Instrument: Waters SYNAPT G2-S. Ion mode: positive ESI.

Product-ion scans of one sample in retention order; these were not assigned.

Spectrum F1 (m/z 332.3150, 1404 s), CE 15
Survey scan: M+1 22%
58.0619:1
91.0506:18
92.0527:2
119.0798:1
212.2299:1
240.2567:47
241.2605:7
242.2622:1
332.3147:100

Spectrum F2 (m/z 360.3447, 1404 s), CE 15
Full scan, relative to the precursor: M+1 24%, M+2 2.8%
91.0499:16
134.8405:2
242.2740:1
244.2920:1
250.7724:2
268.2875:38
269.2905:11
285.2823:1
336.2328:2
356.0884:1
360.3440:100

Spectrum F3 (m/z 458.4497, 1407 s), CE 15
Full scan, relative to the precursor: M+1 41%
79.9051:5
91.0507:8
212.2282:32
237.9427:6
273.7458:6
284.8009:6
306.0690:6
312.9326:5
313.8492:12
335.3264:9
366.3895:41
366.4021:6
367.3983:18
384.8594:5
417.7747:18
422.8107:7
422.9690:5
458.4485:100

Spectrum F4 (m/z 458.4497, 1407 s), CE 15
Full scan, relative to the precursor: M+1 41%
58.0632:6
91.0501:8
145.0980:5
149.9261:3
212.2224:8
212.2277:18
366.3894:56
367.3994:12
368.3951:4
377.0717:6
378.3757:5
389.9348:5
399.3803:6
413.8519:6
424.6775:3
429.2531:8
429.9056:5
458.4492:100

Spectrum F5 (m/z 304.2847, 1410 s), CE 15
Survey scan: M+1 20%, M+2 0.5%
53.9948:15
77.1104:10
91.0505:23
101.0807:9
119.1014:15
140.8746:8
209.0371:9
212.2258:41
212.2303:24
213.2315:17
214.2305:11
214.2452:12
218.9831:10
251.7962:8
257.0474:18
265.0311:11
284.9948:9
304.2867:100

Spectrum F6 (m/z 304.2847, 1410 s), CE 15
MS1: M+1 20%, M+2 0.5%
63.9327:6
82.9056:10
91.0484:33
91.0522:23
94.0246:9
198.8787:14
212.0736:5
212.2266:86
229.2016:8
266.9861:5
274.0984:6
283.9030:8
291.0945:5
304.2887:100

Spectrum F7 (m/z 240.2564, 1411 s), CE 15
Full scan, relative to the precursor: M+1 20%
59.9103:29
62.9738:26
65.9719:25
70.0649:20
73.9270:39
98.9724:19
113.0411:20
130.1404:36
147.8204:67
160.9196:100
164.8479:25
172.0458:25
188.0689:24
193.9902:47
211.9081:28
216.8280:23
217.9208:28
240.2574:91

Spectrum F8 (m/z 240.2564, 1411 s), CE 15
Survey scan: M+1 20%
106.8704:14
128.1482:14
131.1076:22
204.0315:33
240.2527:96
240.2599:100

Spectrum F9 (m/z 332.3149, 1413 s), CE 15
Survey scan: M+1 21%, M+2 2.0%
58.0631:1
77.0355:1
91.0501:17
92.0549:1
104.0556:1
117.0650:1
119.0794:2
240.2570:41
241.2608:10
242.2604:1
242.2688:1
332.3149:100

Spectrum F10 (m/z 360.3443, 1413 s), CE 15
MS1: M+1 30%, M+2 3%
58.0639:4
60.0501:2
91.0509:15
91.0545:3
92.0532:2
96.0666:2
119.0813:10
181.8599:3
268.2873:46
269.2876:8
320.2299:3
329.2780:3
345.9218:3
352.1819:3
360.3449:100

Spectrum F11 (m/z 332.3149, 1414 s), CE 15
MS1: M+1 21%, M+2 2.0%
65.0357:1
91.0502:19
92.0536:2
111.8915:1
119.0813:1
212.2258:1
240.2569:41
241.2591:6
242.2641:1
332.3148:100

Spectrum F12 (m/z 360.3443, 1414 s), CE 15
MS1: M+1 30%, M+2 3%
74.9124:2
91.0499:22
96.9003:2
119.0799:5
132.1313:2
210.2302:2
235.2549:5
236.1900:4
244.1129:6
268.2851:40
269.2887:15
269.8151:9
270.2943:4
312.9722:3
322.9592:2
326.9706:2
351.4146:3
360.3439:100

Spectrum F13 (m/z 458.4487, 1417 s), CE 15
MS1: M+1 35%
176.9770:4
212.2278:19
242.0750:4
245.7580:3
271.2762:3
306.7314:3
344.3742:4
358.1556:4
362.6932:4
366.3903:49
367.3766:10
367.3970:17
389.2446:5
395.2785:3
445.9852:4
446.5042:3
453.5449:3
458.4471:100

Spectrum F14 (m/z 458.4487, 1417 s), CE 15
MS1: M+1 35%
52.9571:2
91.0496:3
101.9110:3
114.8737:3
212.2281:27
217.8720:2
265.2104:4
315.3883:2
343.0397:1
356.2617:2
361.8649:2
366.3913:25
367.3747:1
367.3937:10
368.4006:2
414.4813:2
439.7338:2
458.4486:100

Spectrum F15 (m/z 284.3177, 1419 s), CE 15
51.0130:9
51.9245:7
85.9034:8
97.9097:8
103.9258:14
143.8522:7
143.9821:9
154.0374:12
158.0732:10
170.0534:9
211.1847:8
218.9708:8
229.9993:10
231.8881:8
238.8687:8
270.9235:8
282.1313:9
284.3170:100

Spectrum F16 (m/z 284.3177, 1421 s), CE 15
253.2560:4
284.3170:100

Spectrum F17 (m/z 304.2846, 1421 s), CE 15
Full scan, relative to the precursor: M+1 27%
91.0503:72
118.1357:32
123.9263:36
138.0332:20
176.0188:23
176.2189:26
184.9178:34
200.0611:25
212.2283:100
212.2341:21
213.2347:41
222.1315:20
230.1243:21
261.0341:25
268.2703:31
269.1070:20
293.3530:25
304.2828:90

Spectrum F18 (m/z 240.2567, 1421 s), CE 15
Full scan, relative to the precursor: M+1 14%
58.0655:17
128.1321:10
150.9324:14
157.0944:7
180.2043:32
202.1928:10
224.7827:7
240.2590:100

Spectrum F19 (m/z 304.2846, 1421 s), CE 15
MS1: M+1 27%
65.0353:6
91.0502:100
92.0544:8
151.1597:8
165.8868:18
212.2254:61
213.2290:31
233.8674:17
237.1502:15
261.3047:19
299.0125:15
304.2864:83

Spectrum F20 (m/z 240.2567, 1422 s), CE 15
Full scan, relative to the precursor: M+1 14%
61.5939:6
98.9709:9
123.1122:6
240.2578:100

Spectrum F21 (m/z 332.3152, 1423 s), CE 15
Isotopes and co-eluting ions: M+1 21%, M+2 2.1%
91.0500:22
92.0543:1
119.0795:2
240.2566:46
241.2611:8
242.2581:1
242.2665:1
332.3146:100

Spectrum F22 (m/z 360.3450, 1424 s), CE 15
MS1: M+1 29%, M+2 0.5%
74.9871:2
91.0496:12
92.0537:2
119.0819:5
163.1480:2
186.2295:4
197.1468:5
224.0839:2
228.8820:2
268.2871:32
268.9495:4
269.2909:13
299.7776:2
317.2346:2
327.7819:6
336.7816:2
343.7454:2
360.3439:100

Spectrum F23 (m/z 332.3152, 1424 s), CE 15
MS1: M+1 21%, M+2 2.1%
58.0633:1
70.9438:1
91.0499:19
92.0542:1
119.0811:1
240.2568:40
241.2599:8
242.2650:1
332.3151:100

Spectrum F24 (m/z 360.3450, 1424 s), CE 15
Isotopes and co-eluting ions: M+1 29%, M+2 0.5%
91.0510:18
92.0539:2
92.1129:2
117.0666:2
119.0799:3
163.0538:2
207.0013:5
268.2861:35
269.2862:13
269.2926:4
270.2886:2
299.1733:4
308.7890:2
342.7424:2
360.3434:100

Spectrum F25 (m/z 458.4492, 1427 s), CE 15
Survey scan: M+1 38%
95.0304:3
198.2114:10
212.2130:3
212.2249:9
212.2306:7
212.7900:3
213.2305:4
240.8253:4
249.7882:6
304.2521:3
326.2108:3
366.3904:41
367.3870:3
367.3931:9
436.3847:4
446.4486:3
450.9592:4
458.4497:100

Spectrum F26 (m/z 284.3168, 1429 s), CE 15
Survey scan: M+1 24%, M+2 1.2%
56.9304:5
83.0315:5
88.9089:4
91.0407:7
109.0272:5
142.9428:6
151.0441:5
160.2061:5
175.7914:5
206.2524:5
216.2362:8
239.7985:12
239.9874:5
243.1198:4
260.9092:6
263.0636:7
264.9315:5
284.3167:100

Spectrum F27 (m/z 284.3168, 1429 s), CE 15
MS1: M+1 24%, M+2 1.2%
86.0059:2
121.0731:5
126.1424:5
130.1676:2
161.0023:2
206.1306:2
225.2103:2
233.7321:2
278.1916:3
282.6894:3
284.3174:100

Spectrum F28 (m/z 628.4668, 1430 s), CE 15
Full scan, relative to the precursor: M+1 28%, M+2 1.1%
57.0319:71
110.0083:54
168.1582:50
177.1059:55
270.8013:73
277.1360:86
281.0346:63
301.8505:53
356.0555:70
356.6827:61
379.1303:62
394.2299:67
428.0235:59
520.7089:67
592.9860:59
615.1994:100
622.5455:53
628.4653:53

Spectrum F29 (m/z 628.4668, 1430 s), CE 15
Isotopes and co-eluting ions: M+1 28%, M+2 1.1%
89.0555:32
147.0595:17
160.1758:21
177.1049:17
199.1156:20
208.0208:15
266.9874:42
285.2641:18
355.0514:51
398.1453:23
416.2389:15
479.0096:18
503.6549:16
568.6385:15
596.4251:18
611.4431:29
612.4474:35
628.4668:100

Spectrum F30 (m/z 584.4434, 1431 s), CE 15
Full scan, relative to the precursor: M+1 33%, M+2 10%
71.0823:37
89.0553:54
111.0778:37
111.1133:48
278.8177:62
285.2640:63
329.2860:52
373.7221:67
436.6732:77
454.2898:40
478.2055:100
489.0477:79
524.3933:54
526.2043:71
534.6479:38
569.3940:44
569.4308:46
584.4446:55

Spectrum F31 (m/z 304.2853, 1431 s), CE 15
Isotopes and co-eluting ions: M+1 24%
78.9268:9
91.0504:32
108.8447:11
141.9516:16
167.0401:11
203.8714:9
208.9986:11
211.7702:12
212.2296:14
213.2228:17
214.2290:13
240.0349:9
243.0962:8
263.2254:10
274.7393:9
284.0491:11
294.1310:30
304.2861:100

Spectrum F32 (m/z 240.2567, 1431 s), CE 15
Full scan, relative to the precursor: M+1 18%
103.0665:28
105.8799:22
120.1029:29
145.8537:13
152.1026:16
166.9920:19
222.9617:25
230.2003:25
240.2594:100

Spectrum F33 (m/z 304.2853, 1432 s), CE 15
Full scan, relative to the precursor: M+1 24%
58.0604:7
78.9408:5
84.0519:7
91.0496:20
105.0643:5
142.1522:10
210.1628:6
212.2269:47
213.2274:5
225.9311:14
227.2388:10
237.0618:19
259.1088:10
304.2816:100

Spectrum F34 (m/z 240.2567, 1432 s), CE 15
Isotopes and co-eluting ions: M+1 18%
90.8892:12
220.9331:18
240.2534:39
240.2601:100

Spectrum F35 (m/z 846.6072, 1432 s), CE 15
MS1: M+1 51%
59.0472:12
195.2242:15
316.3539:12
348.1389:14
373.7027:13
435.4973:13
550.7183:13
579.7095:14
586.3693:13
611.0070:14
641.6984:15
658.9518:12
684.4822:15
731.3090:19
772.8174:14
791.7979:12
837.1324:13
846.6106:100

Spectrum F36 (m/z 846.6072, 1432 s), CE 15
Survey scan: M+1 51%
105.0642:5
117.0843:4
173.0908:6
231.1829:5
346.9469:5
372.4344:13
394.7722:8
399.0193:7
417.9576:5
457.8323:7
582.8241:8
603.7558:4
648.1541:5
667.4697:6
703.8788:6
809.6773:5
820.6224:6
846.6049:100

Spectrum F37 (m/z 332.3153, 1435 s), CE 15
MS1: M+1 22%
58.0630:1
64.0624:1
65.0364:1
91.0500:19
92.0531:1
97.0991:1
119.0799:1
136.1075:1
170.0691:1
240.2569:46
241.2604:7
241.2659:2
242.2675:1
332.3156:100

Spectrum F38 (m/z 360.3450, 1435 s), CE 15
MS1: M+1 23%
91.0492:8
92.0542:4
92.0606:2
119.0784:15
189.2294:4
229.9746:3
238.2141:11
242.8615:2
262.9183:3
268.2873:29
275.3372:3
279.2396:2
294.1883:2
317.8344:3
322.0516:2
352.3289:3
355.1570:3
360.3451:100

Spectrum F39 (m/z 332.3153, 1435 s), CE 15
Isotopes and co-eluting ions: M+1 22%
58.0630:1
65.0378:1
91.0500:25
92.0528:1
119.0803:1
168.0384:1
240.2571:52
241.2598:12
242.2646:1
332.3157:100

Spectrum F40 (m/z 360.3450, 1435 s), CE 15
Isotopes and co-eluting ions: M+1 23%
91.0494:45
92.0534:3
191.1673:3
215.9476:4
229.7396:5
241.2603:3
268.2874:58
269.2820:4
269.2899:11
269.8795:11
277.2781:4
360.3447:100

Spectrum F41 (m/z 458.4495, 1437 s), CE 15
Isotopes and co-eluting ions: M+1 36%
196.2395:4
197.0531:4
210.9323:5
212.2275:30
213.2290:6
219.0434:14
230.0345:6
341.8244:5
360.1736:8
366.3899:61
367.3901:7
367.3981:14
372.2574:5
387.9455:4
422.2804:5
424.3736:5
443.0319:5
458.4485:100

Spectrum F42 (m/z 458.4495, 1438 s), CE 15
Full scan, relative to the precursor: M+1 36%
91.0484:2
91.0525:2
138.8620:2
173.0735:2
198.2119:4
212.2218:5
212.2290:18
226.2413:2
249.2038:1
249.8229:2
292.8426:2
366.3896:41
367.3950:4
423.2817:3
428.3090:3
430.1372:2
441.2603:2
458.4482:100

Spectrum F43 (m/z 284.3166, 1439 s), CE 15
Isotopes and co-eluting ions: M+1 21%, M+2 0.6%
57.0051:6
58.0755:11
68.0054:9
75.0537:13
132.8627:12
164.0648:7
175.8704:7
207.9968:7
216.0505:9
218.9264:9
219.0743:8
236.9324:7
240.7608:7
241.2188:6
243.1337:11
252.0229:8
264.1529:6
284.3171:100

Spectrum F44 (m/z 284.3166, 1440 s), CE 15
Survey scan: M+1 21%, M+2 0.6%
73.9659:3
85.0975:4
132.9765:4
142.9333:3
195.9547:5
256.9143:8
264.2227:5
284.3170:100

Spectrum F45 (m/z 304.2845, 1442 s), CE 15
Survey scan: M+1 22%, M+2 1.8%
58.0450:13
68.0744:8
91.0485:33
91.0522:28
92.0549:10
93.9638:8
133.8710:12
136.1030:12
151.9598:9
193.9919:9
211.2410:9
212.2281:53
229.1879:7
230.2378:20
243.7339:16
246.0525:12
252.9286:11
304.2872:100

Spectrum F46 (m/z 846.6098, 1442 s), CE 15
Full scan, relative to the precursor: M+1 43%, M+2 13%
59.0472:11
85.9297:10
115.1038:9
117.0861:10
147.0984:12
173.1454:19
175.0426:16
252.1304:9
263.8112:11
396.7303:11
402.8715:9
528.2318:9
678.3091:9
752.3439:10
766.8292:24
776.6416:9
811.6938:9
846.6139:100

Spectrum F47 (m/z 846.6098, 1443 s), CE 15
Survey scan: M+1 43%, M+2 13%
60.8863:4
89.0553:6
133.0799:6
302.8293:5
437.8817:6
444.2597:4
464.1683:4
465.1282:9
482.5526:6
513.1807:7
572.1935:5
617.0195:8
665.2697:5
685.2690:5
778.8594:5
829.5873:6
832.8451:5
846.6138:100

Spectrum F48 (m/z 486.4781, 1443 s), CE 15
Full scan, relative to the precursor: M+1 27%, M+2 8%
52.8937:10
56.0617:11
73.0608:20
182.8171:10
240.2593:12
255.1378:20
274.9945:15
278.8771:11
294.9813:11
301.8492:20
351.0840:18
394.4200:67
395.4203:18
395.4278:16
421.2480:18
439.4935:15
453.1912:11
486.4761:100

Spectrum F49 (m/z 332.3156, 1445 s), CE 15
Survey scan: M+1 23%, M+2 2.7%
81.0319:1
91.0500:22
240.2370:1
240.2574:43
241.2611:7
298.7039:1
332.3152:100

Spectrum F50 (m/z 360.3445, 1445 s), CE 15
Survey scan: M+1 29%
63.0285:3
91.0502:15
91.1234:3
92.0535:6
119.0801:5
133.0973:3
161.8638:3
186.1169:3
196.1414:3
204.0156:4
224.1228:5
250.9415:3
268.2848:46
268.8195:3
269.2864:9
323.6501:3
354.1938:4
360.3466:100

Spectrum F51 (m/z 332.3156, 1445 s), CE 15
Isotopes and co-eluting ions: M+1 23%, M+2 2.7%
59.0674:1
65.0362:1
91.0503:22
92.0531:3
119.0801:2
212.2305:1
240.2569:51
241.2606:7
246.7619:1
284.0576:1
332.3154:100

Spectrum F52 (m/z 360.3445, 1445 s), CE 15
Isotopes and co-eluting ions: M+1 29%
58.0622:3
91.0504:5
114.1014:8
160.0392:3
175.0332:2
239.2033:2
262.2065:2
268.2852:39
268.7766:3
269.2898:8
270.2506:2
304.8711:3
327.9704:4
338.3360:2
347.2828:2
358.0068:2
360.3456:100

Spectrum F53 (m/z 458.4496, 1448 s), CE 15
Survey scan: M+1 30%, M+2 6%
198.2124:5
212.2267:28
213.2278:14
237.1064:4
259.8583:5
265.8606:6
281.1154:6
353.6562:4
366.3918:79
367.3958:21
397.7529:4
402.7061:4
416.7029:5
431.3924:6
440.3033:5
441.7765:4
449.4265:5
458.4501:100

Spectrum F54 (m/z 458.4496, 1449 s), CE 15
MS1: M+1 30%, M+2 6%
92.0542:4
105.0666:3
172.9067:2
198.2122:5
199.2166:4
212.2269:22
213.2302:3
218.8732:3
328.8038:3
353.7046:3
360.9947:2
366.3921:46
367.3958:6
377.6584:3
409.1397:3
422.2176:4
424.8714:3
458.4494:100

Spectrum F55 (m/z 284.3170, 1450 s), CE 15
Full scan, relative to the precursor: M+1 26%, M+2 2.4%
70.9892:6
85.0869:8
101.0623:8
112.1441:6
130.1089:5
130.9267:5
133.8474:9
152.0434:10
172.2178:9
178.9451:8
183.2084:5
193.9583:7
241.9399:10
245.1643:6
267.2277:5
268.2424:10
281.7167:6
284.3182:100

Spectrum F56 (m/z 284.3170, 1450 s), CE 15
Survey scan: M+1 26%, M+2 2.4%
110.8932:8
116.9246:9
140.0544:8
161.9377:7
227.2124:18
229.2365:11
269.1136:22
281.6892:9
284.3164:100

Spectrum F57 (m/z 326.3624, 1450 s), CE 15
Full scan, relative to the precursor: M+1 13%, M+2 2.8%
53.9611:7
83.0752:7
91.9822:7
121.0885:8
171.2066:11
186.2133:8
187.2172:6
195.9180:20
221.0187:6
226.9768:16
247.0680:10
254.7511:6
280.9085:7
281.7693:8
290.0756:7
313.9121:7
314.7911:9
326.3624:100

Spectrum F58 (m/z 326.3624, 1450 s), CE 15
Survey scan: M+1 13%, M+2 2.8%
62.8985:8
129.1119:6
186.2097:4
186.2144:10
187.2172:5
198.9968:5
209.0882:9
251.1352:8
252.9328:4
268.2543:16
269.9617:12
326.3631:100

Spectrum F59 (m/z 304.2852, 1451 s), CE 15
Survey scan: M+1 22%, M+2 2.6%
50.9628:18
50.9659:22
74.0161:27
91.0497:42
92.0528:12
148.9592:21
164.9765:18
166.1945:13
178.9362:29
189.7912:27
210.9607:13
212.2296:100
222.9238:14
251.3019:18
282.1203:13
284.3530:12
298.0673:13
304.2856:100

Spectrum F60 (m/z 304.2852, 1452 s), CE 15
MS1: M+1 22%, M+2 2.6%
53.0080:43
91.0484:93
125.1072:49
149.9916:66
166.8869:26
185.0185:79
212.2244:100
213.2334:28
217.0597:30
237.1606:25
279.7239:28
298.9211:39
304.2885:65
